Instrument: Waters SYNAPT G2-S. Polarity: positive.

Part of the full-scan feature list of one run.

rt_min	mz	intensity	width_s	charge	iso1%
17.59	902.797	4.5e2	3	-	-
17.59	603.053	4.3e2	9	-	-
17.60	713.049	7.1e2	3	-	-
17.60	711.051	4.6e2	6	-	-
17.60	1025.275	4.3e2	5	-	-
17.60	614.166	7.0e2	8	-	-
17.60	355.063	4.9e2	5	-	-
17.60	349.105	4.1e2	15	-	-
17.61	1095.306	6.9e2	5	-	-
17.61	660.047	5.7e2	8	-	-
17.61	800.228	4.9e2	11	-	-
17.61	1196.055	3.7e2	5	-	-
17.61	1132.294	4.6e2	2	-	-
17.64	801.226	4.3e2	3	-	-
17.65	950.267	7.1e2	4	-	-
17.67	1023.288	8.5e2	3	-	-
17.67	1097.307	8.2e2	4	-	-
17.67	1058.257	3.8e2	5	-	-
17.67	161.041	7.5e2	6	-	-
17.67	1132.286	7.2e2	5	-	-
17.67	133.029	3.8e2	7	-	-
17.67	951.267	3.8e2	10	-	-
17.68	910.225	4.5e2	5	1	57
17.68	715.047	5.9e2	5	-	-
17.68	450.037	4.9e2	9	-	-
17.69	950.275	4.7e2	3	-	-
17.69	552.045	5.9e2	4	-	-
17.69	605.053	4.7e2	1	-	-
17.70	658.051	4.3e2	7	-	-
17.70	1098.293	6.7e2	3	1	80
17.70	835.211	8.4e2	2	-	-
17.72	607.045	8.3e2	3	-	-
17.74	1059.269	4.6e2	1	-	-
17.74	355.063	4.3e2	1	-	-
17.74	550.615	5.2e2	8	-	-
17.74	119.013	5.2e2	4	-	-
17.74	251.029	4.0e2	2	-	-
17.75	836.217	8.1e2	15	-	-
17.75	103.019	6.1e2	2	-	-
17.75	1023.266	5.3e2	2	-	-
17.75	554.047	4.8e2	4	-	-
17.76	442.049	6.6e2	35	-	-
17.76	1132.288	6.4e2	11	-	-
17.76	1194.065	6.0e2	5	-	-
17.76	1196.060	5.4e2	1	-	-
17.76	1025.275	4.9e2	8	-	-
17.76	836.227	4.5e2	4	-	-
17.76	550.050	5.0e2	1	-	-
17.76	1192.063	4.7e2	4	-	-
17.77	877.242	5.4e2	1	1	40
17.77	689.185	4.1e2	5	-	-
17.77	340.039	5.1e2	15	-	-
17.77	1133.289	4.1e2	7	-	-
17.78	910.235	5.7e2	3	-	-
17.78	711.053	4.9e2	8	-	-
17.78	714.045	5.6e2	4	-	-
17.78	614.162	4.9e2	10	1	36
17.78	951.266	4.2e2	5	-	-
17.85	487.491	4.2e2	9	-	-
17.85	799.228	6.8e2	10	-	-
17.85	389.047	4.1e2	3	-	-
17.85	1194.050	3.9e2	2	-	-
17.85	161.041	7.0e2	1	-	-
17.85	1025.279	4.8e2	3	-	-
17.85	801.225	4.6e2	11	-	-
17.86	1099.300	4.7e2	7	-	-
17.86	161.046	4.6e2	2	-	-
17.86	837.216	4.5e2	4	-	-
17.87	355.062	4.8e2	6	-	-
17.87	712.052	4.1e2	3	-	-
17.87	251.029	4.0e2	2	-	-
17.89	487.496	5.1e2	4	-	-
17.89	1025.277	4.6e2	4	-	-
17.89	362.361	4.3e2	10	-	-
17.90	614.172	3.8e2	3	-	-
17.91	1192.067	4.8e2	7	-	-
17.91	658.055	4.2e2	5	-	-
17.92	1057.277	7.5e2	6	-	-
17.92	710.189	4.3e2	5	-	-
17.92	1171.293	3.8e2	2	-	-
17.93	1196.066	4.7e2	2	-	-
17.93	1173.299	4.5e2	4	-	-
17.93	129.034	6.8e2	3	-	-
17.93	550.615	5.4e2	12	-	-
17.93	1173.314	4.9e2	6	-	-
17.93	355.064	4.7e2	3	-	-
17.93	337.086	3.7e2	4	-	-
17.94	1169.302	6.4e2	1	-	-
17.94	1194.070	4.5e2	1	-	-
17.94	660.050	3.7e2	3	-	-
17.95	391.044	6.4e2	2	-	-
17.95	1172.315	6.2e2	12	1	34
17.95	762.212	4.9e2	3	-	-
17.98	751.211	4.5e2	3	-	-
17.98	662.044	4.0e2	2	-	-
17.98	182.186	4.0e2	1	-	-
17.99	1097.306	7.8e2	4	-	-
17.99	801.235	6.1e2	1	-	-
17.99	393.042	5.5e2	2	-	-
17.99	487.493	4.6e2	4	-	-
